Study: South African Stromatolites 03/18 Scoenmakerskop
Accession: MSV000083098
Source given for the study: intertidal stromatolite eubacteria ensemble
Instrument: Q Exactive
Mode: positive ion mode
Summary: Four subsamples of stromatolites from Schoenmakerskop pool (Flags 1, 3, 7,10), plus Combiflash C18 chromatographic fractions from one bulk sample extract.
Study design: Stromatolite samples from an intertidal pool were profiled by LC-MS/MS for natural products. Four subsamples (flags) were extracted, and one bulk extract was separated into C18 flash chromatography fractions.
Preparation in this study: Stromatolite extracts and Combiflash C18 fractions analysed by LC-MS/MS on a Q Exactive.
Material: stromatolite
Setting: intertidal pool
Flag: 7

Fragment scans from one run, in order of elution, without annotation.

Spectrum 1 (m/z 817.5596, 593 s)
91.9024 2
91.9071 1
95.0854 1
97.1019 1
184.0736 6
214.2718 1
286.1311 1
421.2385 2
451.2147 8
465.2285 9
466.2358 4
477.2657 4
495.2763 4
510.2289 2
521.2531 3
523.2322 2
523.3250 3
535.2873 2
538.2581 32
539.2657 100
733.0643 1
817.5574 92

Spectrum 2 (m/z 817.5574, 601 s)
91.9065 1
184.0740 2
230.9940 1
313.2748 1
335.2551 1
353.2669 11
390.2703 1
421.2385 2
451.2120 8
465.2298 9
466.2386 4
477.2704 2
495.2778 6
510.2254 1
521.2560 2
523.2344 1
538.2580 34
538.3356 2
539.2662 100
579.2799 5
591.4971 63
817.5633 75

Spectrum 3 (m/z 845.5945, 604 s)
184.0736 1
407.2232 2
421.2391 14
422.2471 1
435.2527 1
449.2705 4
465.2301 1
476.2568 2
479.2448 7
493.2600 8
494.2678 10
507.2767 3
538.2585 2
566.2896 20
567.2973 100
845.5946 78

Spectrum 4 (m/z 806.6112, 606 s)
81.0703 1
84.0812 2
95.0857 1
144.1021 11
162.1126 2
165.1274 2
184.0736 4
191.1426 1
200.1282 1
236.1497 65
289.2171 4
482.3841 11
500.3948 19
506.3468 9
524.3586 22
596.3265 1
762.5420 2
778.5726 1
788.6046 100

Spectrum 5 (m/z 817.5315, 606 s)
91.9052 2
184.0741 1
230.9940 1
249.0039 1
313.2761 3
335.2552 1
353.2670 11
421.2371 2
437.2015 1
451.2140 8
465.2296 8
466.2397 3
477.2660 3
494.2697 1
495.2787 4
510.2285 2
521.2550 3
523.2336 2
538.2580 32
539.2661 100
579.2820 8
591.4969 74

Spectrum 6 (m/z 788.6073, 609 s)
81.0701 2
86.0964 3
95.0854 2
97.1015 2
144.1021 12
162.1124 3
165.1273 3
184.0735 31
185.0766 5
186.0773 2
191.1431 2
236.1495 76
289.2157 4
313.2732 3
482.3852 9
500.3951 18
506.3475 8
524.3578 21
526.4100 2
591.4962 3
701.5591 3
788.6072 100

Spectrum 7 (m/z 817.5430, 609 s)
81.0700 1
91.9040 2
149.0218 1
184.0740 1
249.0050 2
313.2751 3
353.2661 13
421.2380 2
437.1999 1
451.2137 6
465.2283 9
466.2375 5
477.2671 3
495.2756 5
510.2291 2
521.2525 2
523.2369 1
538.2579 31
539.2658 100
579.2827 10
591.4963 75
633.5071 1

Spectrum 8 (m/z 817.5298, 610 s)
91.9061 2
184.0727 2
230.9936 2
249.0044 2
313.2747 3
335.2570 2
353.2665 13
421.2422 1
451.2142 6
465.2281 8
466.2385 2
477.2679 3
495.2783 3
503.2448 2
510.2283 2
521.2596 2
523.2352 1
538.2578 35
539.2659 100
579.2822 8
591.4966 86

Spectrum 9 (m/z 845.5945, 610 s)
184.0736 2
407.2237 2
421.2387 14
422.2462 1
435.2551 1
449.2704 3
465.2265 2
476.2589 2
479.2443 8
493.2601 8
494.2679 11
507.2755 3
538.2546 1
566.2893 21
567.2969 100
619.5202 1
845.5939 83

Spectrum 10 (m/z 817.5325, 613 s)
149.0210 1
184.0740 2
230.9936 2
313.2742 2
324.8611 1
335.2558 2
353.2669 16
421.2410 1
451.2128 7
465.2277 8
466.2366 5
477.2652 4
495.2778 3
510.2287 2
521.2548 4
523.2372 2
537.2748 2
538.2576 37
539.2657 98
557.8720 1
579.2805 12
591.4963 100

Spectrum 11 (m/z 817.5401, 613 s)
81.0700 1
91.9049 2
184.0737 1
249.0055 2
313.2754 3
335.2582 2
353.2666 15
353.3052 1
421.2394 2
437.2009 2
451.2145 9
465.2287 9
466.2374 4
477.2679 4
495.2761 5
510.2261 2
521.2542 3
523.2310 1
538.2581 33
539.2659 100
579.2822 9
591.4965 90

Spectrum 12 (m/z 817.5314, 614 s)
131.9505 1
184.0735 1
230.9948 2
249.0064 1
313.2761 2
335.2571 1
353.2671 11
421.2389 1
437.1986 2
451.2125 8
465.2292 8
466.2376 3
477.2674 4
495.2787 4
510.2270 2
521.2595 3
537.2719 1
538.2583 35
539.2661 100
543.3359 1
579.2801 8
591.4963 73

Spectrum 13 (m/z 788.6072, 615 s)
81.0700 3
83.0858 2
84.0809 2
86.0964 3
95.0855 3
109.1010 2
144.1022 11
162.1123 3
184.0735 27
185.0781 5
236.1496 70
289.2169 3
311.2590 5
313.2741 23
355.2838 3
482.3839 11
498.3809 2
500.3954 21
506.3465 7
524.3575 18
701.5642 3
788.6090 100

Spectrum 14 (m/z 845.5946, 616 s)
184.0736 2
407.2227 2
421.2387 13
435.2543 1
449.2700 4
465.2287 2
476.2578 1
479.2442 7
493.2601 8
494.2678 10
507.2745 3
538.2571 1
566.2893 21
567.2970 100
619.5202 2
845.5939 81

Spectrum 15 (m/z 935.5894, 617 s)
423.2182 8
437.2346 9
451.2542 17
463.2109 8
465.2269 9
475.2077 7
479.2441 7
509.2568 7
519.2393 21
521.2573 5
523.2743 5
525.2866 5
536.2419 14
537.2517 14
551.2662 65
552.2734 5
553.2816 20
565.2445 7
597.2701 8
639.2819 77
657.2921 12
935.5899 100

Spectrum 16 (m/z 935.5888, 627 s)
311.2583 7
313.2740 7
339.2897 8
340.2928 6
423.2186 8
437.2349 7
451.2556 15
465.2275 9
475.2067 7
479.2433 7
509.2581 6
519.2390 19
536.2417 15
537.2516 13
551.2661 60
553.2817 19
565.2454 6
576.5070 9
597.2705 9
639.2817 73
657.2915 13
935.5896 100

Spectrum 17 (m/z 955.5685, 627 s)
511.3777 5
513.1774 14
523.1506 5
529.2425 14
531.2364 13
544.2303 12
555.1902 15
557.2388 10
572.1880 13
573.2403 8
585.2341 7
589.2493 14
601.2256 8
602.2351 8
616.2510 7
617.2614 100
627.2081 16
645.2193 20
659.2723 12
677.2548 24
895.5582 23
937.5695 8

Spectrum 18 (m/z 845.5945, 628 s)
407.2227 2
421.2386 14
422.2462 1
435.2534 1
449.2703 3
465.2289 1
476.2578 1
479.2440 6
493.2598 7
494.2675 10
507.2758 3
538.2560 1
566.2891 21
567.2967 100
845.5935 77

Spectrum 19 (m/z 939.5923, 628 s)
85.0285 3
170.0259 3
330.6638 3
405.1388 6
434.5083 3
458.1583 3
495.2888 4
497.1827 16
524.1714 7
529.2122 4
556.1957 68
556.2831 4
557.2004 4
569.2055 11
587.2170 6
597.1994 8
629.2256 100
657.3494 9
659.3616 7
661.2521 35
683.3597 7
939.6014 99

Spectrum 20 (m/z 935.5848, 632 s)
423.2175 7
437.2319 7
451.2551 13
463.2123 5
465.2280 9
479.2439 7
509.2543 6
519.2385 18
521.2543 5
529.2462 5
536.2427 14
537.2513 15
551.2664 54
553.2826 16
565.2446 6
597.2701 9
608.2689 5
617.2614 24
639.2820 62
656.2812 9
657.2903 18
935.5893 100

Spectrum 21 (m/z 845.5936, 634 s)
91.9057 1
407.2244 2
421.2385 14
422.2466 1
435.2535 1
449.2709 3
465.2281 1
476.2562 1
479.2449 6
493.2603 8
494.2676 10
507.2746 3
538.2571 1
566.2894 22
567.2969 100
845.5940 83

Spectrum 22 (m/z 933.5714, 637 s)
465.2279 12
492.2527 14
493.2615 11
503.2455 39
519.2368 14
535.2318 24
536.2426 7
550.2598 7
551.2690 6
553.2416 6
563.2222 7
567.2603 100
568.2678 50
581.2368 16
590.1909 5
595.2538 26
623.2524 9
654.2694 13
655.2776 79
846.5585 5
865.5151 6
933.5721 27

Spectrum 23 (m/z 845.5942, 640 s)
407.2212 2
421.2393 12
435.2537 1
449.2715 3
465.2292 1
476.2573 1
479.2455 7
493.2596 8
494.2681 9
507.2773 3
538.2580 1
549.2848 1
566.2892 21
567.2969 100
845.5938 90

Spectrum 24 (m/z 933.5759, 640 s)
76.0485 5
93.0740 5
259.0972 6
271.7951 5
417.4424 5
426.4517 5
465.2286 10
465.9354 5
492.2547 10
493.2658 7
503.2451 100
519.2402 6
535.2372 6
567.2603 67
568.2691 31
593.2817 6
595.2590 6
621.2701 6
641.9889 5
655.2785 38
933.5656 35

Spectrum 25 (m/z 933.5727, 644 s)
91.9024 4
157.8898 3
408.6686 4
449.3067 4
465.2302 6
503.2454 100
519.2361 5
535.2355 4
565.2472 5
566.2500 6
567.2590 25
568.2673 16
581.2419 7
583.2479 4
595.2548 5
623.2425 6
655.2728 21
901.5505 5
933.5751 16

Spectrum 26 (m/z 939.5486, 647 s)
496.1763 2
497.1821 17
524.1695 5
556.1960 100
557.2062 1
569.2050 8
574.2084 2
587.2134 4
597.2020 6
629.2255 95
647.2339 2
661.2526 21

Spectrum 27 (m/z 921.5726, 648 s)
423.2170 16
479.2471 39
494.2325 23
495.2396 30
496.2475 26
507.2435 14
523.2340 82
524.2400 13
567.2666 14
569.2360 16
582.2466 59
583.2556 100
598.2798 35
599.2864 45
610.2418 52
611.2505 77
642.2687 32
643.2711 43
861.5562 20
877.5893 17
889.5459 34
921.5706 22

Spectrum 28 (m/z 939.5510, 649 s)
496.1750 3
497.1829 16
524.1660 6
528.1992 1
556.1962 100
557.2067 2
569.2037 7
570.2146 1
574.2063 2
587.2178 5
597.2037 7
618.2632 1
619.2629 1
629.2258 84
647.2374 2
661.2521 21

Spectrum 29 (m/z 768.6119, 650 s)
91.9026 2
91.9074 1
95.0856 2
104.1071 1
115.9065 1
236.1495 5
237.1530 3
252.1429 1
308.8363 1
406.3640 2
681.5436 71
694.5756 25
768.6110 100

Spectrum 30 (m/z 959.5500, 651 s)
305.0531 3
487.1762 3
502.2031 7
517.2236 5
523.2340 11
527.2061 6
530.1942 4
544.2125 3
545.2165 100
563.2280 12
567.2234 10
577.2445 4
587.2267 4
589.2051 4
599.2500 16
605.2381 16
607.2151 3
621.2332 3
631.2168 3
649.2278 69
681.2538 35
959.5510 47

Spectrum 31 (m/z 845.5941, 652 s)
407.2231 1
421.2388 11
422.2464 1
435.2539 1
449.2687 3
465.2287 2
476.2570 2
479.2437 5
493.2617 7
494.2693 8
507.2769 3
538.2573 1
566.2901 19
567.2971 93
777.5422 2
801.5721 3
827.5802 4
845.5942 100

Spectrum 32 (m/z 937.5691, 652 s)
282.1365 3
285.1603 1
297.1601 6
298.1679 4
360.1713 2
455.2082 1
485.2594 2
501.2590 2
513.2540 2
529.2466 19
544.2320 6
557.2399 14
585.2347 13
589.2661 7
599.2515 2
601.2305 3
602.2365 3
616.2543 1
617.2612 100
659.2707 2
895.5577 16
937.5685 2

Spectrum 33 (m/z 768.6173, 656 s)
91.9025 3
93.8915 2
95.0855 2
104.1072 5
132.1014 3
144.1018 3
147.9236 2
161.1324 2
169.0319 2
236.1497 15
237.1534 4
313.2642 2
406.3667 3
681.5432 100
694.5751 37
768.6257 93

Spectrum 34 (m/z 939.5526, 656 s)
496.1759 2
497.1819 17
515.1956 1
524.1688 4
531.2412 1
556.1960 100
557.2053 2
559.2375 1
569.2032 8
574.2076 3
585.2404 1
587.2228 7
597.2063 5
617.2616 3
618.2652 6
619.2661 5
629.2257 84
661.2535 19
897.5631 2
939.5586 4

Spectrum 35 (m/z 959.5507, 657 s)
281.1629 3
381.0687 2
502.2004 3
520.2162 2
523.2391 3
527.2086 3
535.2313 2
537.2111 2
545.2166 48
545.2987 3
548.2056 2
563.2272 9
567.2254 2
577.2414 4
587.2270 3
599.2479 12
605.2376 7
621.2318 4
639.2422 3
649.2303 7
681.2534 43
959.5514 100

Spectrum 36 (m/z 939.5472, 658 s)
496.1728 1
497.1822 17
524.1674 3
543.2278 1
556.1960 100
557.2046 2
569.2040 7
570.2203 1
574.2054 2
587.2212 7
597.2076 4
629.2255 76
647.2346 1
661.2542 17
939.5576 3

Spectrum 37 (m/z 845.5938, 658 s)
91.9023 1
407.2228 2
421.2383 10
422.2469 1
449.2686 2
479.2424 5
489.2640 1
493.2609 7
494.2688 8
507.2768 2
551.2620 1
566.2893 17
567.2972 83
577.3204 1
619.5155 1
801.5640 2
827.5808 4
845.5939 100

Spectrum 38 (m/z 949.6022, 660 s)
91.9029 5
91.9078 4
437.2357 5
449.2373 6
451.2492 7
490.2392 4
491.2464 5
509.2558 21
524.2787 10
537.2521 4
565.2471 11
579.2599 15
581.2789 4
597.2734 8
605.2398 5
611.2900 7
637.2677 14
655.2810 7
670.3042 14
671.3093 60
802.5814 4
949.6049 100

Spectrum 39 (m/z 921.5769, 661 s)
91.9031 14
423.2169 19
479.2458 35
494.2313 20
495.2378 34
496.2470 22
497.2533 18
523.2341 72
539.2640 21
567.2599 17
569.2856 24
582.2487 39
583.2544 100
598.2811 38
599.2889 56
610.2455 41
611.2523 55
642.3079 72
643.2861 30
861.5542 16
889.5417 29
921.5846 57

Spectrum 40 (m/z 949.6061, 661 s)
437.2321 6
449.2343 5
451.2511 6
490.2385 3
491.2446 9
509.2559 20
522.2664 5
524.2796 10
537.2510 7
565.2436 13
577.2465 3
579.2622 14
597.2734 11
605.2401 5
611.2854 8
637.2660 13
638.2780 4
655.2755 7
656.2874 3
670.2999 16
671.3066 59
949.6053 100

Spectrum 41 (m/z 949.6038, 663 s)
437.2340 5
449.2342 6
451.2479 6
490.2390 3
491.2452 8
508.2493 4
509.2552 23
522.2635 5
524.2808 12
551.2340 5
565.2435 12
579.2618 11
581.2798 4
597.2744 9
611.2871 7
637.2644 8
638.2723 4
639.2850 3
655.2796 8
670.3008 13
671.3081 55
949.6049 100

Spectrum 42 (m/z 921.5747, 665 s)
451.2491 16
479.2488 25
494.2313 18
495.2382 26
496.2493 18
497.2555 14
506.2266 18
507.2359 28
523.2346 79
567.2579 19
582.2472 48
583.2545 86
598.2770 43
599.2845 58
610.2411 68
611.2505 100
642.2942 36
643.2766 27
861.5515 25
877.5776 23
889.5433 43
921.5691 31

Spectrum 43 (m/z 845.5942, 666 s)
91.9052 2
116.8733 2
130.1509 1
360.2463 1
421.2393 8
449.2721 3
465.2293 2
476.1420 2
479.2419 4
493.2626 7
494.2664 5
507.2756 2
523.2643 3
539.2991 2
566.2905 24
567.2971 100
743.7312 2
777.5508 5
845.5928 89

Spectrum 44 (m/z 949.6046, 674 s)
437.2347 7
448.2249 4
449.2313 7
451.2502 8
491.2463 11
508.2467 4
509.2565 24
522.2639 5
524.2809 13
537.2491 7
565.2449 12
579.2602 16
581.2743 5
597.2696 12
605.2423 5
611.2872 9
637.2665 11
638.2708 6
655.2786 6
670.3012 16
671.3082 62
949.6047 100

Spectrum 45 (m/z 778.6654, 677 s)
81.0701 2
83.0858 1
85.0285 2
91.9044 1
95.0857 2
109.1009 2
113.0599 1
121.1010 1
144.1021 14
162.1128 4
200.1279 2
218.1406 1
236.1495 84
482.3849 13
496.2954 4
496.3996 15
498.3119 1
500.3947 24
514.4114 30
524.3270 2
691.4952 3
778.6540 100

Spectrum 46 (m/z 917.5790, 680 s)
78.1087 4
148.0652 4
356.0045 5
465.2320 5
493.2228 17
503.2443 17
519.2395 6
521.2531 8
537.2462 6
547.2341 10
551.2656 23
565.2486 33
566.2502 13
579.2604 39
606.2534 6
607.2516 9
638.2725 21
639.2822 100
801.8010 5
850.3483 5
908.8214 5
917.5748 61

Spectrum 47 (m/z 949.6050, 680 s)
437.2339 5
449.2345 4
451.2534 6
491.2468 7
509.2541 21
522.2616 4
524.2793 13
537.2479 4
551.2327 4
565.2458 11
579.2623 15
581.2776 5
597.2735 8
605.2443 5
611.2884 7
637.2637 7
638.2759 4
655.2767 7
656.2882 3
670.3010 12
671.3083 54
949.6055 100

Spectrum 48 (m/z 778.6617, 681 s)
81.0701 2
83.0858 1
85.0285 1
95.0858 1
97.1012 1
109.1013 1
113.0599 1
121.1014 1
123.1174 1
144.1021 13
162.1127 4
200.1290 2
236.1496 83
438.3957 1
482.3841 12
496.2977 1
496.4012 14
500.3950 20
500.4619 1
514.4111 27
691.5001 2
778.6597 100

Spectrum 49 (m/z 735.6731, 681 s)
81.0690 3
83.0846 3
95.0844 2
97.1001 3
109.1000 1
111.1155 1
115.0854 1
116.0708 18
121.1011 2
135.1172 2
265.2521 3
334.3107 2
336.3255 2
366.3011 4
380.3163 44
394.3330 4
439.3905 5
647.5212 2
648.5262 16
661.5562 4
703.5675 1
735.6661 100

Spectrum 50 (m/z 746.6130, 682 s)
85.0276 2
85.1003 3
91.9037 1
113.0597 4
144.1020 8
162.1128 5
236.1492 2
311.2595 4
313.2742 4
369.3006 1
377.2644 1
389.2670 1
391.2802 1
403.2820 2
405.2969 1
460.4002 100
504.3687 1
535.5110 1
549.4879 2
659.5223 61
672.5557 12

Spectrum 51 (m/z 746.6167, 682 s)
75.0446 1
81.0702 1
85.0288 2
85.1014 2
91.0549 1
91.9046 1
95.0855 1
113.0602 3
144.1023 5
162.1122 3
236.1506 2
311.2607 2
313.2763 3
389.2682 2
391.2828 2
403.2859 2
405.2994 1
460.3999 86
549.4897 1
659.5222 52
672.5523 10
746.6274 100

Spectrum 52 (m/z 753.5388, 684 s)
85.8940 1
91.9055 2
103.0520 1
144.1017 6
145.1062 2
236.1498 25
237.1530 7
471.3853 2
474.3781 1
475.3853 1
488.3972 3
489.3971 3
497.4058 1
500.3970 3
501.4003 5
514.4122 2
515.4121 3
550.4489 1
753.5478 100

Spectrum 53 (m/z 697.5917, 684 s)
144.1021 2
162.1124 1
401.3144 38
432.3683 1
433.3714 1
447.3925 1
458.3840 3
459.3880 5
460.4003 9
461.4035 14
697.5894 100

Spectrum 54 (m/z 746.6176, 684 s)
81.0703 2
85.0287 2
85.1015 2
87.0450 1
91.9051 2
95.0859 1
113.0598 4
144.1021 6
162.1130 4
236.1500 2
313.2747 1
368.3936 1
389.2680 1
391.2867 2
403.2870 1
450.0370 1
450.3703 1
460.4001 83
504.3697 1
659.5228 45
672.5540 9
746.6286 100

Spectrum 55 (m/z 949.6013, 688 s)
339.2909 3
437.2344 5
449.2360 8
451.2511 7
491.2457 11
509.2534 21
522.2612 4
524.2792 16
537.2516 5
565.2432 8
579.2604 17
581.2729 6
583.2554 6
597.2700 11
605.2386 4
611.2795 7
637.2646 13
655.2762 6
656.2814 4
670.2991 15
671.3081 63
949.6041 100

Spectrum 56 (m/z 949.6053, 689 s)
437.2352 7
449.2335 8
451.2489 9
491.2421 9
509.2560 25
522.2650 7
524.2812 16
545.2225 5
565.2463 10
579.2594 17
581.2781 9
583.2532 9
597.2701 10
611.2827 9
637.2678 13
640.2884 5
655.2776 8
656.2890 5
670.3036 19
671.3079 70
893.6253 5
949.6042 100

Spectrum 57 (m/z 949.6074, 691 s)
91.9042 6
156.0095 3
244.1634 3
437.2345 7
451.2469 5
491.2472 5
508.2529 4
509.2566 21
522.2624 9
524.2782 11
536.2396 4
565.2449 11
573.2121 4
579.2578 15
597.2758 8
611.2908 7
637.2676 7
638.2746 4
655.2780 9
670.3018 20
671.3069 71
949.6051 100

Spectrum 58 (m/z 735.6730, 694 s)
81.0688 2
83.0844 3
88.0745 2
97.0998 3
109.0999 2
115.0853 2
116.0692 20
121.0996 2
135.1166 2
265.2529 2
282.2786 1
334.3115 2
336.3277 2
366.3005 2
380.3161 44
394.3333 5
439.3900 5
647.5212 2
648.5256 19
661.5578 5
703.5709 1
735.6671 100

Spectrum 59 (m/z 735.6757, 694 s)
81.0688 2
83.0845 4
95.0842 3
97.0999 3
100.0379 2
115.0852 2
116.0692 19
121.1012 3
146.0448 3
265.2535 3
291.2685 2
334.3129 2
336.3266 2
366.2999 3
380.3161 45
394.3331 5
435.3218 2
439.3892 6
647.5251 2
648.5258 21
661.5549 4
735.6672 100

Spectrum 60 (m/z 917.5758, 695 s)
465.2297 25
475.2142 10
477.2672 11
479.2435 12
491.2055 14
502.2376 14
503.2441 100
521.2540 27
547.2335 42
551.2641 18
552.2750 41
565.2452 60
579.2599 76
580.2681 16
589.2441 33
606.2477 30
607.2552 86
621.2595 20
638.2716 10
639.2816 95
885.5505 89
917.5719 57

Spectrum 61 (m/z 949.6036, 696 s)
91.9029 7
131.1194 4
356.8522 4
437.2340 6
449.2343 5
451.2477 8
451.8316 4
500.0822 4
509.2572 26
524.2776 12
565.2448 11
579.2613 13
597.2718 10
611.2875 6
637.2667 8
655.2659 7
670.3029 16
671.3084 54
855.6789 5
926.6496 4
949.6042 100

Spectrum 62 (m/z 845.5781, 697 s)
179.0183 2
416.1020 2
421.2426 5
449.2347 7
477.2658 4
479.2331 2
493.2625 5
494.2676 6
495.2762 6
509.9998 2
521.2560 6
523.2719 22
537.2515 6
538.2609 4
539.2649 16
549.2495 23
566.2839 8
567.3022 47
612.7968 2
619.5172 4
827.5417 9
845.5840 100

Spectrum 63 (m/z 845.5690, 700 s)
91.9040 5
244.9012 4
421.2409 7
449.2318 6
476.2222 4
477.2652 4
479.2455 4
493.2620 5
494.2664 8
495.2761 7
523.2710 18
537.2508 5
539.2657 15
549.2469 25
566.2905 17
567.3008 68
617.5121 3
619.5214 4
674.4600 3
758.5579 4
827.5543 10
845.5816 100
